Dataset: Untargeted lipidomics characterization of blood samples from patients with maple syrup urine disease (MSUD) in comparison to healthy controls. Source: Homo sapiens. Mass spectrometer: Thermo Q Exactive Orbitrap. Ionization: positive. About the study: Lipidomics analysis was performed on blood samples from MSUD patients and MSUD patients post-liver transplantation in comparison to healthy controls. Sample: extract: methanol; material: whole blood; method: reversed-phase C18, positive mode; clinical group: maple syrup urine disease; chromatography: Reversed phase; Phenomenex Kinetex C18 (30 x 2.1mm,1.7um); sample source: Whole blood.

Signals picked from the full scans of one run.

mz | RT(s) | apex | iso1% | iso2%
304.300 | 6 | 6.9e3 | - | -
357.300 | 7 | 7.0e3 | - | -
301.141 | 7 | 1.0e4 | - | -
223.107 | 7 | 8.8e3 | - | -
433.004 | 7 | 8.1e3 | - | -
311.146 | 7 | 8.0e3 | - | -
167.081 | 7 | 8.0e3 | - | -
445.233 | 7 | 8.0e3 | - | -
282.279 | 7 | 7.2e3 | - | -
253.216 | 7 | 7.1e3 | - | -
253.105 | 7 | 7.0e3 | - | -
262.981 | 8 | 7.6e3 | - | -
251.000 | 8 | 7.5e3 | - | -
179.154 | 8 | 7.5e3 | - | -
235.154 | 8 | 7.0e3 | - | -
207.138 | 8 | 6.8e3 | - | -
265.216 | 8 | 9.1e3 | - | -
387.180 | 8 | 7.5e3 | - | -
143.081 | 8 | 7.3e3 | - | -
240.196 | 9 | 8.3e3 | - | -
330.227 | 9 | 7.0e3 | - | -
142.948 | 14 | 2.1e5 | - | -
208.972 | 15 | 2.4e5 | - | -
540.883 | 15 | 2.1e5 | - | -
277.104 | 15 | 1.7e5 | - | -
247.912 | 15 | 1.5e5 | - | -
181.962 | 16 | 2.4e5 | - | -
638.861 | 16 | 2.4e5 | - | -
373.978 | 16 | 2.2e5 | - | -
510.939 | 16 | 2.2e5 | - | -
476.851 | 16 | 1.9e5 | - | -
446.947 | 16 | 1.8e5 | - | -
574.828 | 16 | 1.8e5 | - | -
444.911 | 16 | 1.7e5 | - | -
326.904 | 16 | 1.4e5 | - | -
494.964 | 16 | 1.3e5 | - | -
368.787 | 16 | 1.3e5 | - | -
343.931 | 16 | 1.3e5 | - | -
168.949 | 16 | 1.0e5 | - | -
784.759 | 18 | 2.4e5 | - | -
